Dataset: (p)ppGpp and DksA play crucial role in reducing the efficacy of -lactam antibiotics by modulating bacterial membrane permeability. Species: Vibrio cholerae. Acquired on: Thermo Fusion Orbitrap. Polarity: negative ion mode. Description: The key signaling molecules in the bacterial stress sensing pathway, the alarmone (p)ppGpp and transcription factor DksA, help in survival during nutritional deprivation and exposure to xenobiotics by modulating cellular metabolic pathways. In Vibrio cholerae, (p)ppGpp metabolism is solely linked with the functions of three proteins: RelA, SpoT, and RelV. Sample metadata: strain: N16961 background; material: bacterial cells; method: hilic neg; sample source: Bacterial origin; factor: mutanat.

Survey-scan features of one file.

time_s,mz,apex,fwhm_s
76,744.4823,2.4e4,7
76,129.0192,2.1e4,14
76,331.1765,1.8e4,11
76,303.1451,1.8e4,9
76,702.5085,1.7e4,9
76,241.1446,1.6e4,18
76,347.2077,1.5e4,7
76,329.1607,1.5e4,11
76,700.4916,1.5e4,11
76,201.1132,1.3e4,12
76,387.2026,1.2e4,7
76,289.1295,1.1e4,7
76,343.1765,1.0e4,11
76,401.2182,1.0e4,9
76,327.2180,9.5e3,11
76,167.8775,8.7e3,25
76,299.1501,8.6e3,9
76,248.1738,7.9e3,39
76,271.1189,7.6e3,7
76,244.9825,7.1e3,37
78,99.0086,5.4e4,9
78,177.0557,4.6e4,5
78,247.0097,3.9e4,7
78,185.1183,3.7e4,7
78,812.4878,2.7e4,14
78,173.1182,2.6e4,9
78,187.0976,2.4e4,9
78,259.1552,2.2e4,7
78,257.1396,2.1e4,9
78,317.1972,2.1e4,9
78,243.1240,1.9e4,11
78,227.1290,1.9e4,5
78,315.1814,1.8e4,9
78,273.1346,1.8e4,9
78,772.4542,1.6e4,7
78,229.1082,1.6e4,9
78,303.1816,1.5e4,7
78,261.1345,1.5e4,7
78,287.1502,1.3e4,11
78,345.1922,1.2e4,11
78,389.2185,1.2e4,7
78,359.1714,1.1e4,9
78,431.2287,1.1e4,9
78,271.1553,1.0e4,9
78,123.0450,1.0e4,11
78,259.1189,1.0e4,7
78,85.0293,9.4e3,34
78,201.0769,8.9e3,12
78,417.2133,8.6e3,7
78,269.1760,8.1e3,11
78,361.2234,7.7e3,7
78,257.1032,7.5e3,7
78,371.2077,7.2e3,9
79,126.0018,4.7e4,5
79,145.0505,4.7e4,7
79,548.2400,4.0e4,5
79,343.1400,3.7e4,7
79,634.4459,3.6e4,7
79,227.0132,3.3e4,5
79,172.0073,3.2e4,5
79,480.3099,2.7e4,5
79,199.0976,2.6e4,12
79,313.1294,2.6e4,7
79,784.4541,2.4e4,7
79,277.1560,2.4e4,5
79,342.2401,2.3e4,5
79,195.0412,2.1e4,9
79,468.2371,2.1e4,7
79,215.0926,1.8e4,9
79,217.1082,1.7e4,7
79,705.4914,1.5e4,7
79,133.0327,1.4e4,7
79,213.1133,1.4e4,11
79,173.0818,1.2e4,11
79,171.0661,1.2e4,16
79,127.0763,1.2e4,11
79,385.1871,1.2e4,7
79,106.0409,1.1e4,34
81,614.2734,4.9e4,9
81,172.0978,4.0e4,5
81,78.9187,3.7e4,12
81,80.9166,3.3e4,12
81,224.1657,3.2e4,7
81,171.0298,3.2e4,7
81,613.2657,3.2e4,9
81,649.7135,2.5e4,7
81,610.4189,2.3e4,5
81,245.0603,2.3e4,5
81,99.0450,2.0e4,20
81,381.2509,1.9e4,7
81,760.4095,1.7e4,9
81,157.0505,1.3e4,11
81,199.0724,1.0e4,5
81,130.0872,9.5e3,30
81,140.9860,8.4e3,23
83,232.9755,5.2e4,16
83,513.6654,5.2e4,7
83,539.3454,4.7e4,5
83,338.2451,4.7e4,11
83,501.6659,4.7e4,7
83,627.4090,3.8e4,7
83,644.3394,3.1e4,7
83,624.4345,3.1e4,9
83,646.3373,3.0e4,7
83,201.0255,3.0e4,18
83,627.2814,2.9e4,9
83,397.2280,1.3e4,7
83,375.2191,1.1e4,14
83,451.3292,9.4e3,7
83,218.9598,8.9e3,12
83,462.2612,8.8e3,9
83,164.0716,8.1e3,27
85,225.1609,3.7e4,12
85,243.1715,2.8e4,11
85,202.9874,2.8e4,16
85,234.9759,2.7e4,20
85,185.0091,1.7e4,12
85,91.0035,1.7e4,37
85,307.0852,1.2e4,7
85,268.1669,1.0e4,12
85,342.0880,8.1e3,11
85,116.0715,7.8e3,27
85,187.0098,7.8e3,9
85,124.0402,6.7e3,27
85,240.9523,6.5e3,9
86,134.0471,3.8e4,28
86,522.6707,3.2e4,7
86,509.6630,2.7e4,7
86,356.1036,2.6e4,12
86,116.9723,2.2e4,23
86,143.9155,2.1e4,11
86,179.0381,1.8e4,19
86,231.9504,1.5e4,9
86,184.9857,1.3e4,11
86,296.0825,1.3e4,12
86,158.9950,1.2e4,28
86,109.0406,9.7e3,44
86,212.9807,9.7e3,7
86,152.8513,8.2e3,7
86,306.1593,7.7e3,16
86,314.8850,7.6e3,11
86,187.9603,7.0e3,7
86,308.8066,6.7e3,7
86,372.6898,6.6e3,9
86,154.8493,5.9e3,9
88,132.9463,5.4e4,25
88,160.9412,4.8e4,11
88,229.9889,2.1e4,9
88,134.9433,1.7e4,25
88,95.0249,1.6e4,14
88,170.9701,1.5e4,11
88,162.9380,1.1e4,9
88,236.9713,1.0e4,18
88,569.2651,9.4e3,9
88,192.9586,8.4e3,19
88,310.8039,7.5e3,9
88,485.6341,7.0e3,9
88,316.7284,6.5e3,11
88,310.8982,5.8e3,9
88,142.0508,5.7e3,16
88,390.6613,5.5e3,9
88,298.7569,5.5e3,9
88,382.7392,5.4e3,7
88,338.9295,5.0e3,9
90,118.9306,5.6e4,14
90,133.0505,3.5e4,12
90,120.9276,2.1e4,12
90,102.9567,1.9e4,12
90,508.6551,1.8e4,11
90,174.0230,1.3e4,28
90,300.8693,1.2e4,9
90,93.0344,1.1e4,16
90,314.7311,1.0e4,11
90,130.9572,9.8e3,44
90,220.9989,8.9e3,7
90,227.0050,8.8e3,19
90,312.7337,8.4e3,9
90,292.8377,8.3e3,9
90,162.0785,8.0e3,11
90,118.9693,7.7e3,12
90,280.8117,7.6e3,9
90,169.0117,6.8e3,7
90,169.8772,6.8e3,11
90,238.8011,6.7e3,9
90,384.7366,6.6e3,9
90,240.7983,6.4e3,7
92,135.9208,3.4e4,14
92,121.0404,1.2e4,7
92,137.9177,1.1e4,11
92,290.8406,1.0e4,11
92,717.4718,9.7e3,19
92,91.0300,8.2e3,32
92,114.0195,7.8e3,34
92,276.8249,7.6e3,9
92,282.8090,6.9e3,9
92,388.6640,6.9e3,11
92,134.8659,6.9e3,28
92,158.1266,6.2e3,18
92,380.8894,6.1e3,19
92,96.0089,5.9e3,21
92,382.8864,5.5e3,16
92,154.9961,4.9e3,9
94,259.8163,5.1e4,7
94,96.9696,4.7e4,18
94,119.9468,2.9e4,12
94,138.0559,2.8e4,12
94,98.9667,1.8e4,18
94,119.0168,1.4e4,28
94,688.3837,1.2e4,12
94,121.9439,1.1e4,12
94,146.9658,8.6e3,9
94,692.3779,8.4e3,12
94,359.7159,8.4e3,9
94,988.1085,7.4e3,7
94,182.0458,7.0e3,18
94,88.0402,6.7e3,14
94,346.9283,6.0e3,21
94,160.9114,4.7e3,11
95,480.5622,4.7e4,9
95,314.7259,4.4e4,7
95,318.7202,4.0e4,11
95,242.7904,3.9e4,9
95,484.5568,3.8e4,9
95,155.8655,3.6e4,9
95,410.6242,3.1e4,9
95,556.4920,3.0e4,9
95,390.6556,3.0e4,7
95,558.4893,3.0e4,7
95,392.6529,3.0e4,7
95,464.5881,2.8e4,7
95,404.6324,2.5e4,9
95,466.5853,2.5e4,7
95,554.4947,2.5e4,9
95,128.9990,2.3e4,5
95,240.7933,2.3e4,9
95,486.5540,2.1e4,7
95,540.5180,2.1e4,9
95,334.0562,1.9e4,9
95,478.5650,1.9e4,9
95,394.6501,1.8e4,7
95,320.7176,1.8e4,11
95,244.7875,1.8e4,9
95,542.5153,1.7e4,7
95,468.5826,1.7e4,9
95,706.3548,1.7e4,11
95,630.4248,1.7e4,11
95,538.5212,1.7e4,7
95,632.4220,1.6e4,11
95,708.3517,1.5e4,9
95,117.9285,1.5e4,19
95,690.3809,1.3e4,11
95,614.4510,1.3e4,7
95,157.9081,1.3e4,9
95,704.3574,1.3e4,11
95,388.6585,1.2e4,7
95,300.7492,1.2e4,9
95,412.6215,1.2e4,11
95,560.4868,1.2e4,11
95,245.0603,1.2e4,18
95,616.4480,1.2e4,9
95,338.6890,1.1e4,11
95,634.4195,1.0e4,9
95,702.3601,9.9e3,11
95,612.4540,9.3e3,9
95,628.4277,9.2e3,12
95,544.5130,8.0e3,12
95,317.0992,7.8e3,12
95,710.3490,7.7e3,9
95,114.9339,7.3e3,16
95,257.0072,7.0e3,18
95,778.2900,6.3e3,11
95,618.4457,6.2e3,11
95,147.0298,5.9e3,11
95,248.9734,5.8e3,23
97,293.0548,5.5e4,14
97,336.6915,5.1e4,9
97,332.0592,4.3e4,18
97,229.0289,3.9e4,18
97,194.9058,3.9e4,5
97,166.8348,3.4e4,11
97,170.9968,3.1e4,12
97,132.9001,3.0e4,14
97,115.9205,3.0e4,9
97,277.0599,2.9e4,12
97,186.8284,2.8e4,12
97,166.8365,2.7e4,11
97,164.8378,2.4e4,14
97,262.7590,2.4e4,11
97,158.8466,2.3e4,12
97,96.9219,2.3e4,16
97,87.0450,2.2e4,32
97,137.8917,2.1e4,19
97,166.9837,2.1e4,27
97,176.0386,2.0e4,25
97,155.9110,2.0e4,7
97,241.1195,2.0e4,12
97,295.0518,1.9e4,12
97,168.8575,1.5e4,12
97,166.8605,1.5e4,12
97,202.9604,1.5e4,12
97,100.9334,1.3e4,9
97,157.0141,1.2e4,20
97,265.8663,1.2e4,7
97,208.0286,1.2e4,12
97,279.0569,1.2e4,11
97,116.0038,1.2e4,55
97,168.8319,1.1e4,16
97,132.8862,1.1e4,12
97,121.0404,9.9e3,12
97,159.8451,9.9e3,11
97,166.8331,9.6e3,11
97,208.0615,9.5e3,14
97,391.0211,7.6e3,23
97,300.1931,7.6e3,9
97,203.0496,7.3e3,7
97,108.0215,7.3e3,23
97,118.0008,7.1e3,20
97,227.1038,6.5e3,16
97,330.2037,5.1e3,14
99,112.8969,4.7e4,59
99,181.0506,4.2e4,25
99,345.0609,4.2e4,16
99,325.1845,4.1e4,30
99,222.9681,3.7e4,14
99,208.9347,3.6e4,9
99,130.8890,3.4e4,20
99,128.8920,3.2e4,23
99,161.0091,2.5e4,36
99,210.9316,1.4e4,14
99,221.9707,9.9e3,11
99,312.1722,9.6e3,25
99,237.8349,9.2e3,9
99,173.0042,8.1e3,18
99,185.1547,7.9e3,25
99,285.1263,7.5e3,7
99,330.0977,6.7e3,16
99,185.0222,6.2e3,11
99,780.2872,5.5e3,9
99,215.1290,5.4e3,12
99,136.9967,5.4e3,11
101,144.8696,4.0e4,18
101,146.8666,3.7e4,20
101,347.0579,1.4e4,14
101,135.9708,9.9e3,34
101,235.8378,7.2e3,9
102,158.9390,4.4e4,25
102,412.2190,4.0e4,16
102,449.1739,7.3e3,7
102,178.8404,5.8e3,11
104,842.9857,1.8e4,43
104,148.8637,1.0e4,16
104,134.8647,9.6e3,32
104,144.0301,6.9e3,18
106,844.7374,9.3e3,11
106,202.0277,8.6e3,9
106,847.4731,7.3e3,14
108,166.0509,5.2e4,16
108,950.7432,1.2e4,20
108,99.9256,1.1e4,41
108,146.9965,1.1e4,16
108,842.3201,1.1e4,23
109,182.0225,2.0e4,20
109,700.9778,1.5e4,43
109,214.9085,1.4e4,44
109,841.2420,9.8e3,21
109,176.8433,8.4e3,36
109,840.2470,6.6e3,16
109,365.2466,5.8e3,14
111,844.9829,1.9e4,44
111,168.0665,1.9e4,21
111,846.9801,1.3e4,23
111,948.7461,9.0e3,25
113,700.3125,1.3e4,37
113,505.3016,1.2e4,32
113,506.6330,7.5e3,18
113,985.6592,6.8e3,11
113,171.0041,6.5e3,25
113,178.8429,6.3e3,21
115,702.9754,1.4e4,41
115,987.6566,1.1e4,36
115,218.9026,1.0e4,25
115,621.9991,7.8e3,11
117,472.4556,9.4e3,16
118,137.0355,3.1e4,37
118,841.7410,9.5e3,20
120,300.0671,1.8e4,34
120,461.6582,1.3e4,37
120,890.0113,1.2e4,27
122,462.3239,1.7e4,28
122,728.6716,1.4e4,30
122,568.9960,1.4e4,28
122,944.7615,1.3e4,36
122,505.9673,1.3e4,27
122,274.4827,1.2e4,28
122,693.6684,1.2e4,27
122,988.3223,9.3e3,30
122,986.3242,8.6e3,28
122,791.9797,8.5e3,32
122,947.3414,8.4e3,30
124,946.0101,4.3e4,36
